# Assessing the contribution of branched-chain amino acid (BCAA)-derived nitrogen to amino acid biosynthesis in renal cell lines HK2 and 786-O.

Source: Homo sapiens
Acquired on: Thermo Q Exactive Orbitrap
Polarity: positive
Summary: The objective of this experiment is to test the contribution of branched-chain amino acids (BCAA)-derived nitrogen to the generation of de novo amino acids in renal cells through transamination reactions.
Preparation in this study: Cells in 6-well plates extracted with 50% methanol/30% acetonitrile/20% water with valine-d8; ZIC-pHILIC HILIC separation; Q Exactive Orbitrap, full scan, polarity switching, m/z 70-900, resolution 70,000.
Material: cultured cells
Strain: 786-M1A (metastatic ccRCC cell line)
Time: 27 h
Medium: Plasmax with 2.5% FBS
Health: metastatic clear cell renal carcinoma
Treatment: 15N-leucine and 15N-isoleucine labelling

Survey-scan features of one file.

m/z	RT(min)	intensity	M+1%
144.982	0.95	9.4e6	-
146.980	0.95	4.2e6	-
233.914	1.19	1.1e6	-
234.076	1.34	5.2e6	7
492.323	1.36	1.1e6	27
724.524	1.41	2.0e6	47
748.523	1.41	1.6e6	52
554.174	1.43	1.3e6	49
81.393	1.43	1.1e6	-
391.283	1.45	1.2e8	26
149.023	1.45	1.4e7	10
744.551	1.45	6.9e6	47
413.265	1.45	3.9e6	26
190.049	1.45	3.0e6	10
494.346	1.45	2.2e6	29
697.451	1.45	1.7e6	45
675.438	1.45	1.6e6	50
389.111	1.45	1.5e6	25
720.549	1.45	1.3e6	40
716.520	1.45	1.1e6	55
480.156	1.45	1.1e6	44
732.551	1.47	7.3e7	45
730.536	1.47	1.9e7	46
746.566	1.47	1.1e7	45
706.536	1.47	6.0e6	44
279.158	1.47	4.2e6	14
718.572	1.47	3.8e6	49
746.602	1.47	3.6e6	49
744.587	1.47	3.2e6	48
718.535	1.47	3.2e6	48
728.520	1.47	2.2e6	46
81.394	1.47	2.0e6	-
716.556	1.47	1.9e6	48
81.393	1.47	1.7e6	-
359.163	1.47	1.4e6	25
719.465	1.47	1.3e6	69
653.425	1.47	1.3e6	61
704.520	1.49	7.9e6	45
394.315	1.49	1.9e6	18
438.341	1.49	1.5e6	21
678.504	1.49	1.4e6	38
703.573	1.51	9.7e6	41
350.289	1.51	1.9e6	19
701.557	1.51	1.7e6	36
227.200	1.51	1.2e6	19
414.284	1.54	9.5e6	23
675.541	1.54	1.5e6	42
672.407	1.54	1.2e6	73
341.195	1.56	3.3e6	19
315.173	1.56	3.2e6	-
397.257	1.56	2.7e6	22
419.239	1.56	2.0e6	27
345.184	1.56	1.9e6	24
606.368	1.56	1.7e6	60
584.355	1.56	1.6e6	64
628.381	1.56	1.6e6	66
329.153	1.56	1.4e6	23
650.393	1.56	1.4e6	76
285.132	1.56	1.1e6	-
183.078	1.58	3.0e6	-
562.342	1.58	1.8e6	48
540.329	1.58	1.4e6	65
736.430	1.58	1.1e6	38
648.378	1.60	2.5e6	31
692.404	1.60	1.5e6	43
518.317	1.60	1.4e6	63
328.196	1.60	1.2e6	-
560.326	1.62	3.4e6	26
604.352	1.62	3.2e6	27
522.354	1.62	2.8e6	30
434.338	1.62	2.6e6	29
524.370	1.62	1.6e6	31
480.343	1.62	1.4e6	29
294.154	1.62	1.3e6	-
284.170	1.62	1.3e6	-
311.178	1.62	1.2e6	33
516.300	1.64	3.4e6	23
496.338	1.64	3.1e6	28
432.279	1.64	2.2e6	20
466.328	1.64	1.6e6	27
476.305	1.64	1.3e6	26
190.089	1.66	6.8e6	-
472.274	1.66	3.1e6	20
344.227	1.69	5.2e6	14
388.253	1.69	3.3e6	19
428.248	1.69	3.2e6	-
193.143	1.69	1.2e6	-
300.201	1.71	7.4e6	13
343.295	1.71	3.1e6	21
384.222	1.71	2.3e6	18
402.232	1.71	1.6e6	21
176.074	1.73	3.0e7	7
239.148	1.73	7.9e6	9
233.095	1.73	5.4e6	10
314.180	1.73	3.5e6	14
256.175	1.73	3.3e6	12
358.206	1.73	3.0e6	15
270.154	1.73	2.9e6	-
283.174	1.73	2.8e6	-
253.127	1.73	2.4e6	-
372.185	1.73	1.3e6	-
340.196	1.73	1.2e6	-
328.159	1.73	1.2e6	-
110.065	1.75	3.8e7	7
162.058	1.75	2.6e7	6
123.096	1.75	9.1e6	8
219.079	1.75	6.7e6	6
195.122	1.75	3.7e6	10
213.073	1.75	3.1e6	-
209.101	1.75	1.6e6	-
261.120	1.75	1.6e6	-
191.091	1.75	1.5e6	-
145.031	1.75	1.5e6	-
109.058	1.75	1.5e6	14
139.018	1.75	1.2e6	-
185.096	1.77	5.5e7	10
184.090	1.77	2.3e6	-
207.078	1.77	2.2e6	-
205.064	1.77	1.8e6	-
369.350	1.79	5.7e6	27
148.042	1.79	2.7e6	-
246.169	1.82	7.9e6	13
220.117	1.84	7.6e7	10
242.099	1.84	1.7e7	9
104.070	1.84	9.6e6	5
190.107	1.84	8.6e6	9
216.066	1.84	1.9e6	-
202.107	1.84	1.3e6	12
171.112	1.86	1.3e7	9
212.095	1.88	4.5e7	7
234.076	1.88	1.1e7	7
194.084	1.88	8.2e6	7
141.113	1.88	2.1e6	8
111.066	1.88	1.7e6	-
250.050	1.88	1.5e6	10
232.154	1.90	1.9e7	12
139.018	1.90	1.2e6	-
146.165	1.92	2.8e6	-
300.289	2.03	1.1e6	21
128.953	2.34	1.6e6	-
176.074	2.55	4.2e6	7
233.914	2.55	1.8e6	-
235.912	2.57	1.6e6	-
233.095	2.59	1.5e6	11
162.058	2.61	2.3e7	7
239.138	2.61	1.3e7	13
219.079	2.61	8.6e6	8
261.120	2.61	6.9e6	12
124.087	2.61	4.9e6	6
118.086	2.61	3.5e6	-
145.031	2.61	1.1e6	-
185.096	2.63	7.2e7	10
110.065	2.63	4.5e7	7
326.377	2.63	1.7e7	21
123.096	2.63	1.2e7	8
148.042	2.63	8.7e6	-
205.064	2.63	5.1e6	-
298.096	2.63	4.5e6	8
123.055	2.63	4.1e6	7
101.071	2.63	3.7e6	4
229.060	2.63	3.1e6	11
413.149	2.63	2.8e6	22
184.090	2.63	2.7e6	-
207.078	2.63	2.2e6	10
355.062	2.63	2.0e6	16
270.154	2.63	1.9e6	-
158.154	2.63	1.8e6	11
314.180	2.63	1.8e6	-
253.127	2.63	1.7e6	-
230.151	2.63	1.7e6	-
109.058	2.63	1.6e6	-
229.154	2.63	1.5e6	-
167.086	2.63	1.4e6	-
204.123	2.63	1.3e6	-
299.093	2.63	1.2e6	-
176.037	2.63	1.1e6	-
435.131	2.63	1.1e6	-
118.086	2.66	8.2e6	5
332.330	2.66	4.5e6	26
146.027	2.66	3.2e6	5
342.372	2.66	2.5e6	24
209.101	2.66	2.5e6	9
271.074	2.66	1.3e6	-
284.294	2.66	1.2e6	21
246.169	2.68	2.7e7	13
234.076	2.70	2.7e6	7
244.154	2.76	1.2e6	14
83.060	2.78	2.3e6	-
304.299	2.85	1.2e7	21
220.117	2.89	1.3e8	10
232.154	2.89	6.9e7	13
242.099	2.89	2.6e7	10
202.107	2.91	2.3e6	10
146.980	3.00	3.7e6	-
114.091	3.09	2.7e6	-
100.112	3.09	1.1e6	-
268.103	3.13	2.2e6	10
111.066	3.13	1.5e6	-
128.953	3.13	1.3e6	-
141.113	3.28	1.1e6	-
136.061	3.30	1.4e6	6
141.113	3.37	1.2e6	-
83.060	3.39	2.2e6	-
101.071	3.39	1.6e6	-
218.138	3.41	4.2e7	11
136.048	3.41	7.1e6	4
114.066	3.43	1.5e8	0
227.124	3.43	9.5e6	8
115.069	3.43	6.4e6	2
249.106	3.43	1.1e6	12
115.063	3.45	1.7e6	-
120.080	3.48	2.1e6	-
241.154	3.50	1.8e6	-
210.133	3.52	6.5e6	9
189.073	3.58	2.1e6	6
83.060	3.60	2.3e6	-
111.066	3.63	1.4e6	-
166.086	3.65	5.1e7	10
120.080	3.65	2.0e7	9
194.084	3.65	3.8e6	-
103.054	3.65	1.3e6	11
111.066	3.71	1.3e6	-
111.066	3.80	1.4e6	-
114.091	3.94	2.7e6	-
101.071	3.94	1.5e6	-
141.113	3.99	1.2e6	-
101.071	4.05	1.7e6	-
111.066	4.07	1.2e6	-
114.066	4.16	2.0e6	-
133.099	4.20	3.8e7	6
162.076	4.20	5.7e6	-
87.093	4.20	3.6e6	6
86.096	4.20	2.1e6	-
111.066	4.24	1.5e6	-
204.123	4.27	1.3e8	10
162.076	4.27	7.1e6	7
83.060	4.27	2.2e6	-
163.073	4.29	1.8e6	-
134.102	4.31	1.4e6	-
111.066	4.39	1.4e6	-
84.044	4.39	1.3e6	-
114.091	4.41	2.7e6	-
83.060	4.41	2.2e6	-
101.071	4.43	1.6e6	-
118.086	4.46	2.4e8	0
119.089	4.46	1.3e7	2
118.082	4.50	1.7e6	3
134.102	4.50	1.7e6	4
118.099	4.50	1.3e6	4
118.082	4.52	1.5e6	3
111.066	4.54	1.4e6	-
132.102	4.56	2.5e7	0
87.093	4.56	3.3e6	8
86.096	4.56	3.1e6	7
133.105	4.58	1.7e6	7
84.044	4.58	1.3e6	-
101.071	4.60	1.6e6	-
141.113	4.65	1.2e6	-
248.149	4.69	5.3e6	13
150.058	4.73	1.1e7	5
133.031	4.73	2.8e6	-
146.980	4.84	3.7e6	-
114.091	4.84	2.6e6	-
111.066	4.84	1.6e6	-
141.113	4.84	1.1e6	-
101.071	4.88	1.5e6	-
104.070	5.03	5.8e6	-
159.091	5.03	2.6e6	7
227.078	5.05	1.1e6	-
205.097	5.08	4.1e7	12
188.070	5.08	2.8e7	12
234.076	5.10	4.4e6	7
141.113	5.14	1.2e6	-
111.117	5.14	1.1e6	-
114.091	5.20	2.8e6	-
111.066	5.20	1.6e6	-
111.066	5.31	1.5e6	-
141.113	5.31	1.2e6	-
142.159	5.37	1.9e7	9
83.060	5.37	2.1e6	-
83.060	5.46	2.0e6	-
101.071	5.46	1.6e6	-
141.113	5.46	1.2e6	-
111.066	5.55	1.6e6	-
128.143	5.63	1.8e6	9
83.060	5.65	2.1e6	-
101.071	5.67	1.5e6	-
80.131	5.74	7.0e6	-
166.107	5.74	1.4e6	7
118.086	5.76	3.6e7	6
141.113	5.76	1.2e6	-
100.112	5.76	1.1e6	-
119.083	5.78	2.5e6	-
80.131	5.82	9.7e6	5
126.136	5.84	8.4e7	6
125.130	5.84	2.3e6	-
364.267	5.87	1.6e6	20
167.163	5.89	1.7e6	9
212.095	5.93	4.4e7	7
190.107	5.93	3.2e6	-
130.159	5.93	2.6e6	8
194.084	5.95	8.3e6	-
170.092	5.95	6.6e6	7
83.060	5.95	2.8e6	-
114.091	5.95	2.6e6	-
101.071	5.95	1.7e6	6
111.066	5.95	1.5e6	-
84.044	5.95	1.4e6	-
80.131	5.99	5.1e6	-
116.070	6.01	2.0e8	5
163.132	6.05	1.4e6	-
83.060	6.08	2.6e6	-
80.131	6.10	2.6e6	-
116.055	6.10	1.1e6	-
117.074	6.14	2.6e7	-
118.071	6.14	2.9e6	-
116.066	6.16	3.6e6	-
116.066	6.22	5.0e6	-
116.057	6.22	2.0e6	-
354.201	6.22	1.4e6	-
116.037	6.26	2.0e6	-
160.034	6.28	1.3e6	-
309.147	6.28	1.3e6	-
116.070	6.30	7.2e8	6
117.067	6.30	7.9e7	6
83.060	6.30	2.2e6	-
138.052	6.30	1.6e6	-
327.158	6.32	5.9e6	-
231.133	6.32	1.9e6	13
116.074	6.35	6.0e6	10
116.084	6.35	4.1e6	4
116.076	6.35	2.9e6	15
194.048	6.35	1.4e6	-
116.080	6.35	1.3e6	-
116.059	6.35	1.2e6	-
116.106	6.37	1.6e6	-
135.101	6.37	1.2e6	-
116.104	6.39	1.9e6	-
157.097	6.41	3.7e6	10
83.060	6.41	2.8e6	-
116.077	6.41	1.3e6	-
117.073	6.45	3.5e7	-
84.044	6.47	1.6e6	-
104.070	6.49	2.0e6	-
104.070	6.55	2.2e6	7
116.057	6.58	1.4e6	-
104.070	6.76	1.4e6	-
336.052	6.87	1.7e6	-
342.043	6.92	1.1e6	-
605.062	6.92	1.1e6	-
338.049	6.94	3.2e6	-
340.046	6.94	2.7e6	-
716.059	6.94	1.2e6	-
554.056	6.94	1.2e6	-
553.057	6.94	1.1e6	-
285.046	6.94	1.1e6	-
501.053	6.98	2.7e6	-
136.075	6.98	1.8e6	-
503.050	6.98	1.3e6	-
713.065	7.00	1.9e7	8
711.068	7.00	1.7e7	8
717.059	7.00	9.1e6	6
709.071	7.00	8.2e6	9
499.056	7.00	3.6e6	-
446.053	7.00	3.4e6	-
444.055	7.00	2.8e6	-
497.059	7.00	2.7e6	6
707.074	7.00	2.0e6	9
552.059	7.00	1.4e6	-
391.052	7.00	1.2e6	-
393.049	7.00	1.1e6	-
448.050	7.02	2.2e6	-
721.053	7.02	1.8e6	-
162.112	7.08	7.7e8	-
182.081	7.13	3.6e7	10
136.075	7.13	7.0e6	8
165.054	7.13	6.3e6	11
123.044	7.13	1.8e6	7
116.070	7.15	3.0e7	6
239.138	7.15	5.5e6	12
104.070	7.15	4.7e6	-
117.067	7.15	3.0e6	-
170.092	7.15	2.2e6	-
164.119	7.15	1.8e6	-
122.081	7.15	1.8e6	-
162.112	7.17	1.1e9	-
162.112	7.23	1.1e9	8
102.091	7.23	2.1e6	-
163.109	7.25	4.0e6	-
162.106	7.30	8.7e6	-
162.125	7.32	1.8e6	-
162.097	7.32	1.7e6	-
114.091	7.34	2.4e6	-
101.071	7.36	1.6e6	-
124.087	7.40	2.1e6	-
146.117	7.45	1.7e6	11
261.120	7.47	1.1e6	-
146.117	7.55	1.8e6	-
111.066	7.57	1.5e6	-
141.113	7.57	1.3e6	-
